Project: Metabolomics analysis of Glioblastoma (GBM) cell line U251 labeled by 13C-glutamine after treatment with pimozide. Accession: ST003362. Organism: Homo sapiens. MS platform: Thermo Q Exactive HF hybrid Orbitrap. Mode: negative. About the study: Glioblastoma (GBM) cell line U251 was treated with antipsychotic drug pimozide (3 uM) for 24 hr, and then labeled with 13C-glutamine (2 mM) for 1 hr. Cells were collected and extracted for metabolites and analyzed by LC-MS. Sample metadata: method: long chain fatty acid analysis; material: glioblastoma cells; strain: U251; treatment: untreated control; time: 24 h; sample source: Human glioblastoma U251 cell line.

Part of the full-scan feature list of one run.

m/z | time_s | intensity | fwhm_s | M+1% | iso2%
473.349 | 858 | 3.2e5 | 5 | 29 | -
457.316 | 858 | 1.8e5 | 3 | 26 | -
499.214 | 858 | 1.8e5 | 23 | 31 | -
313.238 | 858 | 7.3e4 | 5 | - | -
352.225 | 859 | 2.5e5 | 6 | - | -
353.217 | 859 | 8.3e4 | 10 | - | -
517.136 | 859 | 9.5e4 | 13 | - | -
451.283 | 859 | 5.7e4 | 2 | - | -
485.198 | 859 | 3.0e5 | 22 | 33 | 9
518.362 | 861 | 8.4e4 | 4 | 38 | -
471.266 | 861 | 8.7e4 | 10 | - | -
560.373 | 862 | 7.4e4 | 3 | - | -
509.433 | 863 | 1.6e5 | 3 | 38 | -
407.280 | 863 | 1.3e5 | 3 | - | -
393.265 | 863 | 2.6e5 | 3 | 27 | -
305.239 | 863 | 5.9e4 | 3 | - | -
651.372 | 864 | 6.1e4 | 8 | - | -
467.329 | 864 | 5.5e4 | 3 | - | -
493.071 | 864 | 1.0e5 | 3 | - | -
466.326 | 865 | 2.3e5 | 3 | - | -
448.308 | 865 | 1.2e5 | 3 | 33 | -
685.544 | 865 | 9.2e4 | 3 | - | -
648.427 | 865 | 9.2e4 | 3 | - | -
422.328 | 865 | 5.9e4 | 3 | - | -
752.411 | 865 | 5.5e4 | 10 | - | -
401.291 | 865 | 3.6e5 | 4 | - | -
650.369 | 865 | 1.6e5 | 7 | - | -
416.311 | 865 | 8.2e4 | 4 | - | -
369.302 | 866 | 2.6e5 | 3 | 26 | -
415.307 | 866 | 3.2e5 | 4 | - | -
283.246 | 866 | 2.0e5 | 3 | 20 | 28
751.408 | 866 | 1.3e5 | 11 | - | -
402.294 | 866 | 9.1e4 | 4 | - | -
441.280 | 866 | 1.3e5 | 5 | 34 | 27
635.528 | 866 | 8.2e4 | 3 | 43 | -
429.223 | 866 | 1.2e5 | 4 | - | -
719.436 | 866 | 5.7e4 | 3 | 52 | -
581.456 | 866 | 1.5e5 | 3 | 44 | -
362.240 | 866 | 1.2e5 | 3 | 27 | -
391.263 | 866 | 9.7e4 | 2 | - | -
301.011 | 866 | 7.5e4 | 49 | - | -
441.213 | 867 | 2.4e5 | 4 | 31 | -
364.210 | 867 | 6.2e4 | 3 | - | -
454.926 | 867 | 5.6e4 | 23 | - | -
376.958 | 867 | 5.6e4 | 13 | - | -
432.984 | 867 | 6.3e4 | 13 | - | -
315.028 | 867 | 5.6e4 | 9 | - | -
456.923 | 867 | 5.5e4 | 25 | - | -
595.531 | 867 | 6.8e4 | 2 | - | -
455.195 | 867 | 5.6e4 | 3 | - | -
380.162 | 867 | 1.1e5 | 3 | - | -
762.494 | 867 | 1.5e5 | 7 | 47 | -
415.216 | 867 | 2.7e5 | 3 | 37 | -
558.321 | 867 | 1.4e5 | 4 | 35 | -
427.307 | 867 | 1.3e5 | 2 | - | -
537.320 | 867 | 1.2e5 | 7 | 32 | -
247.207 | 867 | 8.2e4 | 5 | - | -
231.088 | 867 | 7.4e4 | 4 | - | -
345.155 | 867 | 7.3e4 | 6 | - | -
299.114 | 867 | 5.9e4 | 4 | - | -
748.480 | 867 | 2.8e5 | 9 | 48 | -
313.239 | 867 | 1.2e5 | 4 | - | -
227.093 | 867 | 7.0e4 | 5 | - | -
213.016 | 867 | 6.6e4 | 6 | - | -
319.039 | 867 | 5.9e4 | 9 | - | -
683.586 | 867 | 5.5e4 | 2 | - | -
367.231 | 868 | 2.7e5 | 4 | 24 | -
223.020 | 868 | 1.1e5 | 11 | - | -
253.145 | 868 | 7.0e4 | 4 | - | -
403.198 | 868 | 6.7e4 | 5 | - | -
271.119 | 868 | 6.4e4 | 5 | - | -
439.319 | 868 | 1.1e5 | 2 | - | -
273.098 | 868 | 7.9e4 | 4 | - | -
287.114 | 868 | 6.4e4 | 5 | - | -
213.077 | 868 | 6.3e4 | 4 | - | -
351.268 | 868 | 1.8e5 | 2 | 23 | 42
293.176 | 868 | 1.7e5 | 4 | - | -
441.321 | 868 | 9.9e4 | 3 | 28 | -
269.004 | 868 | 7.6e4 | 82 | - | -
309.171 | 868 | 7.1e4 | 5 | - | -
463.365 | 868 | 2.8e5 | 3 | 27 | -
196.026 | 868 | 2.1e5 | 4 | - | -
381.247 | 868 | 1.9e5 | 3 | - | -
639.577 | 868 | 1.5e5 | 2 | 38 | -
434.980 | 868 | 1.2e5 | 12 | - | -
257.103 | 868 | 1.1e5 | 4 | - | -
259.119 | 868 | 9.9e4 | 4 | - | -
273.134 | 868 | 9.6e4 | 4 | - | -
331.140 | 868 | 8.0e4 | 5 | - | -
211.098 | 868 | 7.7e4 | 4 | - | -
367.158 | 868 | 6.9e4 | 3 | - | -
185.082 | 868 | 6.7e4 | 5 | - | -
399.027 | 868 | 6.6e4 | 14 | - | -
289.129 | 868 | 6.6e4 | 5 | - | -
229.109 | 868 | 6.5e4 | 4 | - | -
323.187 | 868 | 6.5e4 | 4 | - | -
339.291 | 868 | 6.5e4 | 3 | - | -
243.088 | 868 | 6.1e4 | 3 | - | -
359.171 | 868 | 6.0e4 | 7 | - | -
487.020 | 868 | 5.9e4 | 9 | - | -
